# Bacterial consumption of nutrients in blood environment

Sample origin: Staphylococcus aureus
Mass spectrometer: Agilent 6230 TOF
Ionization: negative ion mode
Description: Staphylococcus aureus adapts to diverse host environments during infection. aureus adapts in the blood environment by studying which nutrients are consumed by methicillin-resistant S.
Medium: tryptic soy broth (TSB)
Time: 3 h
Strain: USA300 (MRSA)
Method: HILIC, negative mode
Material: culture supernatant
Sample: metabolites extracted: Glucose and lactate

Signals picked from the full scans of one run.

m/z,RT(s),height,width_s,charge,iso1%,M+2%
398.131,62,8.2e3,4,-,-,-
152.882,62,7.9e3,9,-,-,-
495.300,62,7.7e3,8,-,-,-
150.886,62,6.2e3,10,-,-,-
326.152,63,5.1e4,5,-,-,-
357.078,63,4.2e4,20,-,-,-
377.182,63,3.4e4,3,-,-,-
193.085,63,2.4e4,4,-,-,-
328.145,63,1.9e4,5,-,-,-
162.838,63,6.1e3,7,-,-,-
137.023,64,4.2e4,4,-,-,-
163.038,64,2.4e4,6,-,-,-
140.931,64,1.9e4,20,-,-,-
577.120,65,4.8e4,4,-,-,-
607.132,65,4.2e4,4,-,-,-
93.034,65,3.5e4,5,-,-,-
405.164,65,3.0e4,4,-,-,-
369.121,65,2.9e4,4,-,-,-
351.143,65,2.9e4,4,-,-,-
305.089,65,2.4e4,6,-,-,-
151.038,66,5.3e4,4,-,-,-
188.034,66,5.1e4,5,-,-,-
121.028,66,4.8e4,4,-,-,-
637.143,66,3.5e4,3,-,-,-
296.072,66,3.1e4,6,-,-,-
393.143,66,1.9e4,4,-,-,-
179.033,66,1.4e4,9,-,-,-
421.156,66,1.3e4,6,-,-,-
287.094,66,1.0e4,5,-,-,-
350.097,66,9.6e3,5,-,-,-
1056.923,66,9.4e3,4,-,-,-
306.096,67,5.0e4,4,-,-,-
234.109,67,4.1e4,4,-,-,-
186.075,67,4.1e4,5,-,-,-
222.051,67,3.8e4,4,-,-,-
389.141,67,1.6e4,4,-,-,-
171.062,67,1.5e4,8,-,-,-
100.003,67,1.4e4,9,-,-,-
407.140,67,1.3e4,9,-,-,-
410.124,67,1.0e4,5,-,-,-
959.981,67,8.2e3,30,-,-,-
403.140,68,5.1e4,6,-,-,-
220.028,68,5.1e4,5,-,-,-
464.164,68,3.3e4,5,-,-,-
505.154,68,2.6e4,13,-,-,-
466.161,68,2.1e4,5,-,-,-
291.996,68,2.1e4,7,-,-,-
194.999,68,2.0e4,10,-,-,-
308.082,68,1.8e4,9,-,-,-
486.201,68,1.8e4,4,-,-,-
404.137,68,1.8e4,6,-,-,-
365.204,68,1.6e4,5,-,-,-
402.130,68,1.5e4,6,-,-,-
552.194,68,1.4e4,7,-,-,-
546.202,68,1.2e4,7,-,-,-
164.035,68,1.2e4,6,-,-,-
409.131,68,1.2e4,4,-,-,-
446.150,68,1.1e4,7,-,-,-
471.148,68,1.0e4,4,-,-,-
468.162,68,8.8e3,5,-,-,-
348.099,69,3.3e4,8,-,-,-
232.116,69,3.0e4,3,-,-,-
182.998,69,2.8e4,14,-,-,-
210.992,69,2.8e4,9,-,-,-
213.010,69,2.3e4,8,-,-,-
197.013,69,2.1e4,8,-,-,-
441.115,69,1.9e4,5,-,-,-
361.120,69,1.8e4,8,-,-,-
532.201,69,1.7e4,6,-,-,-
327.078,69,1.4e4,4,-,-,-
711.234,69,1.3e4,4,-,-,-
553.190,69,1.3e4,4,-,-,-
474.186,69,1.3e4,10,-,-,-
439.114,69,1.2e4,8,-,-,-
619.228,69,1.2e4,4,-,-,-
446.161,69,1.1e4,13,-,-,-
137.968,69,1.1e4,14,-,-,-
508.175,69,1.0e4,4,-,-,-
445.154,69,8.7e3,4,-,-,-
425.115,69,8.5e3,8,-,-,-
481.149,70,5.2e4,5,-,-,-
101.023,70,5.1e4,5,-,-,-
1024.005,70,4.6e4,4,-,-,-
142.992,70,3.9e4,6,-,-,-
180.980,70,3.7e4,11,-,-,-
617.230,70,3.4e4,5,-,-,-
131.032,70,1.6e4,4,-,-,-
433.143,70,1.1e4,7,-,-,-
206.077,70,9.6e3,4,-,-,-
265.055,71,4.6e4,3,-,-,-
158.080,71,3.9e4,4,-,-,-
529.130,71,3.6e4,4,-,-,-
232.032,71,3.0e4,6,-,-,-
99.008,71,1.5e4,4,-,-,-
172.096,72,2.8e4,4,-,-,-
619.037,72,2.2e4,5,-,-,-
547.174,72,1.5e4,9,-,-,-
1038.009,72,6.5e3,5,-,-,-
345.963,73,3.1e4,11,1,24,-
290.943,73,2.1e4,10,-,-,-
130.998,73,1.7e4,10,-,-,-
57.035,73,1.1e4,11,-,-,-
630.140,74,5.2e4,7,-,-,-
855.254,74,3.0e4,5,1,36,-
545.206,74,1.5e4,4,-,-,-
672.236,75,4.1e4,4,-,-,-
1010.026,75,3.3e4,9,1,24,-
320.065,75,1.8e4,4,-,-,-
173.091,75,1.7e4,6,-,-,-
267.035,75,1.2e4,4,-,-,-
402.150,75,1.0e4,9,-,-,-
732.264,75,7.8e3,4,-,-,-
257.032,76,3.9e4,5,-,-,-
246.062,76,2.7e4,6,-,-,-
1107.047,76,2.6e4,9,-,-,-
232.048,76,2.3e4,4,-,-,-
195.049,76,2.1e4,7,-,-,-
152.990,76,2.0e4,5,-,-,-
142.049,76,1.7e4,9,-,-,-
72.993,76,1.5e4,9,-,-,-
352.089,76,1.4e4,4,-,-,-
219.010,76,1.2e4,5,-,-,-
860.313,76,1.2e4,10,-,-,-
144.061,76,1.1e4,8,-,-,-
380.122,76,8.0e3,6,-,-,-
882.292,76,6.8e3,7,-,-,-
185.043,77,5.3e4,9,-,-,-
197.806,77,5.1e4,5,-,-,-
169.021,77,4.6e4,6,-,-,-
195.809,77,4.0e4,5,-,-,-
375.140,77,3.7e4,10,-,-,-
289.038,77,3.7e4,6,-,-,-
118.998,77,3.1e4,9,-,-,-
434.141,77,3.1e4,11,-,-,-
331.147,77,2.7e4,6,-,-,-
194.031,77,2.6e4,8,-,-,-
215.013,77,2.3e4,8,-,-,-
138.861,77,2.2e4,4,-,-,-
222.017,77,1.9e4,8,-,-,-
635.205,77,1.9e4,8,1,47,-
171.020,77,1.8e4,6,-,-,-
220.075,77,1.8e4,8,-,-,-
149.996,77,1.7e4,6,-,-,-
71.013,77,1.7e4,8,-,-,-
75.008,77,1.5e4,9,-,-,-
1053.871,77,1.4e4,5,-,-,-
631.147,77,1.3e4,7,-,-,-
116.034,77,1.3e4,9,-,-,-
153.028,77,1.3e4,7,-,-,-
160.023,77,1.2e4,13,-,-,-
562.190,77,1.2e4,9,-,-,-
287.094,77,1.1e4,7,-,-,-
214.025,77,9.2e3,15,-,-,-
678.276,77,8.4e3,9,-,-,-
151.005,77,8.3e3,4,-,-,-
1054.015,77,7.5e3,6,-,-,-
661.246,77,6.9e3,11,-,-,-
165.021,78,4.7e4,5,-,-,-
163.024,78,4.2e4,12,-,-,-
239.987,78,2.7e4,7,-,-,-
183.040,78,2.3e4,10,-,-,-
231.040,78,1.9e4,6,-,-,-
691.232,78,1.8e4,7,1,42,-
548.174,78,1.5e4,11,-,-,-
713.216,78,1.2e4,8,-,-,-
657.189,78,1.1e4,5,-,-,-
319.090,78,1.0e4,5,-,-,-
158.043,78,9.6e3,15,-,-,-
199.022,78,7.4e3,11,-,-,-
130.047,79,3.2e4,10,-,-,-
189.949,79,2.7e4,5,-,-,-
619.210,79,2.1e4,8,1,45,-
253.089,79,2.1e4,6,-,-,-
219.065,79,1.9e4,7,-,-,-
916.342,79,1.0e4,8,1,69,-
802.309,79,7.9e3,11,-,-,-
844.317,79,6.8e3,7,-,-,-
584.251,79,6.4e3,4,-,-,-
239.075,80,2.2e4,9,-,-,-
401.059,80,1.7e4,7,-,-,-
202.067,80,1.4e4,10,-,-,-
361.145,80,1.3e4,6,-,-,-
225.055,80,1.2e4,8,-,-,-
251.060,80,1.1e4,12,-,-,-
116.925,80,1.0e4,9,-,-,-
342.047,80,1.0e4,5,-,-,-
734.282,80,9.9e3,13,-,-,-
130.927,80,9.2e3,6,-,-,-
217.048,81,4.0e4,9,-,-,-
306.080,81,2.6e4,7,-,-,-
733.288,81,2.0e4,21,-,-,-
303.084,81,1.5e4,6,-,-,-
206.062,81,1.5e4,10,-,-,-
345.096,81,1.4e4,14,-,-,-
773.283,81,9.9e3,10,-,-,-
651.188,81,9.7e3,8,-,-,-
633.243,81,7.8e3,7,-,-,-
787.296,81,6.7e3,9,-,-,-
102.019,81,6.3e3,6,-,-,-
234.054,82,3.1e4,16,-,-,-
715.278,82,2.1e4,13,1,38,-
149.008,82,1.6e4,11,-,-,-
249.073,82,1.6e4,4,-,-,-
406.134,82,1.3e4,13,-,-,-
319.100,82,1.2e4,7,-,-,-
462.166,82,7.1e3,10,-,-,-
735.274,82,6.1e3,8,-,-,-
774.329,83,5.1e4,11,-,-,-
392.128,83,3.3e4,12,-,-,-
501.197,83,3.2e4,7,-,-,-
427.180,83,2.1e4,12,-,-,-
519.165,83,1.7e4,5,-,-,-
364.139,83,1.6e4,5,-,-,-
327.083,83,1.6e4,13,-,-,-
296.060,83,1.5e4,13,-,-,-
485.184,83,1.5e4,5,-,-,-
420.140,83,1.2e4,5,-,-,-
525.164,83,1.2e4,10,-,-,-
495.142,83,1.1e4,10,-,-,-
225.050,83,9.7e3,5,-,-,-
130.952,83,9.4e3,9,-,-,-
536.177,83,9.2e3,6,-,-,-
566.188,83,8.9e3,11,-,-,-
584.246,83,8.7e3,7,-,-,-
637.219,83,7.5e3,10,-,-,-
535.181,83,7.4e3,7,-,-,-
363.025,83,7.2e3,15,-,-,-
477.182,84,1.7e4,6,-,-,-
441.203,84,8.8e3,6,-,-,-
264.934,84,8.4e3,20,-,-,-
571.139,84,8.1e3,7,-,-,-
335.099,84,6.6e3,7,-,-,-
414.109,85,8.2e3,9,-,-,-
872.312,86,6.9e3,6,-,-,-
514.108,87,5.3e4,10,-,-,-
334.114,87,1.1e4,8,-,-,-
291.069,87,6.9e3,12,-,-,-
286.047,87,6.6e3,7,-,-,-
703.255,87,6.4e3,4,-,-,-
383.059,88,3.7e4,8,-,-,-
339.033,88,2.5e4,7,-,-,-
383.115,88,2.0e4,15,-,-,-
626.171,88,1.8e4,11,-,-,-
571.496,88,1.7e4,7,-,-,-
190.034,88,1.6e4,13,-,-,-
201.051,88,1.1e4,16,-,-,-
378.918,88,7.3e3,17,-,-,-
365.049,89,4.3e4,5,-,-,-
188.018,89,4.3e4,4,-,-,-
153.030,89,2.7e4,5,-,-,-
276.087,89,2.4e4,16,-,-,-
303.081,89,2.2e4,12,-,-,-
207.046,89,1.8e4,11,-,-,-
219.051,89,1.2e4,10,-,-,-
231.057,89,9.3e3,9,-,-,-
194.945,89,8.4e3,7,-,-,-
424.161,90,3.5e4,4,-,-,-
176.054,90,2.9e4,10,-,-,-
130.044,90,2.9e4,5,-,-,-
256.076,90,2.8e4,13,-,-,-
505.174,90,2.4e4,8,-,-,-
668.239,90,2.3e4,4,-,-,-
403.074,90,1.6e4,5,-,-,-
249.070,90,1.6e4,5,-,-,-
212.035,90,1.6e4,13,-,-,-
170.044,90,1.5e4,6,-,-,-
352.088,91,5.2e4,5,-,-,-
479.160,91,5.0e4,4,1,40,-
412.107,91,4.4e4,6,-,-,-
329.013,91,3.7e4,13,-,-,-
299.081,91,3.6e4,11,-,-,-
138.982,91,3.2e4,7,-,-,-
132.029,91,3.2e4,6,-,-,-
544.180,91,2.8e4,3,-,-,-
175.032,91,2.7e4,13,-,-,-
653.218,91,2.7e4,7,1,52,-
273.990,91,2.6e4,4,-,-,-
337.055,91,2.3e4,6,-,-,-
196.035,91,2.1e4,26,-,-,-
414.103,91,1.8e4,10,-,-,-
305.087,91,1.5e4,12,-,-,-
232.048,91,1.4e4,7,-,-,-
200.054,91,1.2e4,6,-,-,-
306.074,91,9.8e3,7,-,-,-
451.156,92,5.1e4,4,-,-,-
160.060,92,4.8e4,8,-,-,-
535.189,92,4.6e4,4,-,-,-
194.995,92,3.9e4,5,-,-,-
446.172,92,2.9e4,5,-,-,-
735.283,92,2.4e4,4,-,-,-
415.096,92,2.1e4,13,-,-,-
207.993,92,2.0e4,6,-,-,-
576.226,92,1.9e4,4,-,-,-
664.259,92,1.7e4,4,-,-,-
113.936,93,5.3e4,9,-,-,-
378.148,93,5.1e4,16,-,-,-
461.180,93,4.2e4,9,-,-,-
379.122,93,4.1e4,7,1,28,-
768.344,93,3.9e4,5,1,49,-
218.063,93,3.4e4,9,-,-,-
669.314,93,3.2e4,6,-,-,-
79.957,93,2.9e4,10,-,-,-
632.264,93,2.6e4,8,-,-,-
703.276,93,2.6e4,5,-,-,-
344.115,93,2.5e4,7,-,-,-
460.159,93,2.5e4,6,-,-,-
507.171,93,2.2e4,9,-,-,-
434.136,93,1.9e4,4,-,-,-
268.058,93,1.8e4,4,-,-,-
183.975,93,1.6e4,9,-,-,-
546.194,93,1.6e4,5,-,-,-
388.971,93,1.5e4,4,-,-,-
217.038,93,1.1e4,4,-,-,-
559.191,93,1.0e4,6,-,-,-
116.930,93,9.1e3,7,-,-,-
441.200,94,5.3e4,4,-,-,-
163.059,94,5.2e4,10,-,-,-
471.172,94,5.1e4,7,-,-,-
390.121,94,4.9e4,5,-,-,-
585.260,94,4.5e4,4,-,-,-
580.199,94,4.4e4,6,-,-,-
687.266,94,4.1e4,6,-,-,-
402.151,94,3.6e4,9,-,-,-
406.138,94,3.4e4,6,-,-,-
262.059,94,3.4e4,11,-,-,-
182.997,94,3.2e4,12,-,-,-
592.216,94,2.2e4,6,-,-,-
245.072,94,2.2e4,6,-,-,-
567.199,94,2.1e4,4,-,-,-
185.992,94,2.1e4,7,-,-,-
151.006,94,1.9e4,5,-,-,-
606.230,94,1.9e4,4,-,-,-
368.102,94,1.8e4,9,-,-,-
430.098,94,1.8e4,6,-,-,-
290.094,94,1.7e4,11,-,-,-
122.975,94,1.6e4,6,-,-,-
180.007,94,1.2e4,19,-,-,-
484.108,95,4.6e4,6,-,-,-
566.184,95,4.3e4,6,-,-,-
285.070,95,4.0e4,8,-,-,-
394.122,95,3.1e4,6,-,-,-
359.050,95,2.6e4,9,-,-,-
338.975,95,2.5e4,7,-,-,-
397.082,95,2.1e4,4,-,-,-
553.290,95,1.6e4,7,-,-,-
403.065,95,1.2e4,6,-,-,-
433.084,96,3.1e4,5,-,-,-
184.017,96,3.0e4,5,-,-,-
637.222,96,2.1e4,6,1,65,-
288.978,96,1.8e4,10,-,-,-
140.931,96,1.5e4,13,-,-,-
565.178,96,1.3e4,4,-,-,-
312.158,96,1.2e4,6,-,-,-
428.098,97,5.1e4,6,-,-,-
321.022,97,4.5e4,7,-,-,-
511.153,97,2.9e4,7,-,-,-
137.891,97,2.7e4,13,-,-,-
353.055,97,2.6e4,7,-,-,-
455.032,97,2.6e4,4,-,-,-
446.093,97,2.5e4,7,-,-,-
613.150,97,2.1e4,9,-,-,-
450.149,97,2.0e4,11,-,-,-
387.064,97,1.7e4,5,-,-,-
137.971,97,1.7e4,14,-,-,-
384.101,97,1.6e4,8,-,-,-
130.956,97,1.3e4,12,-,-,-
682.234,97,1.2e4,4,-,-,-
198.025,97,1.0e4,5,-,-,-
571.133,98,3.6e4,8,-,-,-
336.991,98,3.5e4,7,-,-,-
551.151,98,2.9e4,5,-,-,-
234.976,98,2.8e4,5,-,-,-
449.137,98,2.6e4,5,-,-,-
195.992,98,2.1e4,10,-,-,-
574.130,98,1.9e4,5,-,-,-
257.938,98,1.5e4,9,-,-,-
287.001,98,1.5e4,6,-,-,-
449.053,98,1.3e4,4,-,-,-
450.053,98,1.3e4,6,-,-,-
513.146,98,1.2e4,5,-,-,-
145.923,98,1.1e4,7,-,-,-
400.090,98,1.1e4,7,-,-,-
124.955,98,8.6e3,9,-,-,-
225.007,99,5.1e4,10,-,-,-
178.839,99,3.8e4,8,-,-,-
494.098,99,3.4e4,5,-,-,-
347.032,99,3.1e4,5,-,-,-
212.910,99,2.9e4,6,-,-,-
302.030,99,2.6e4,7,-,-,-
233.946,99,2.6e4,7,-,-,-
314.904,99,2.1e4,6,-,-,-
707.264,99,2.1e4,5,-,-,-
543.148,99,1.7e4,5,-,-,-
180.838,99,1.6e4,8,-,-,-
532.840,99,1.6e4,6,-,-,-
510.858,99,1.6e4,5,-,-,-
435.046,99,1.4e4,5,-,-,-
658.169,99,1.4e4,6,-,-,-
409.128,99,1.2e4,6,-,-,-
286.068,99,1.1e4,6,-,-,-
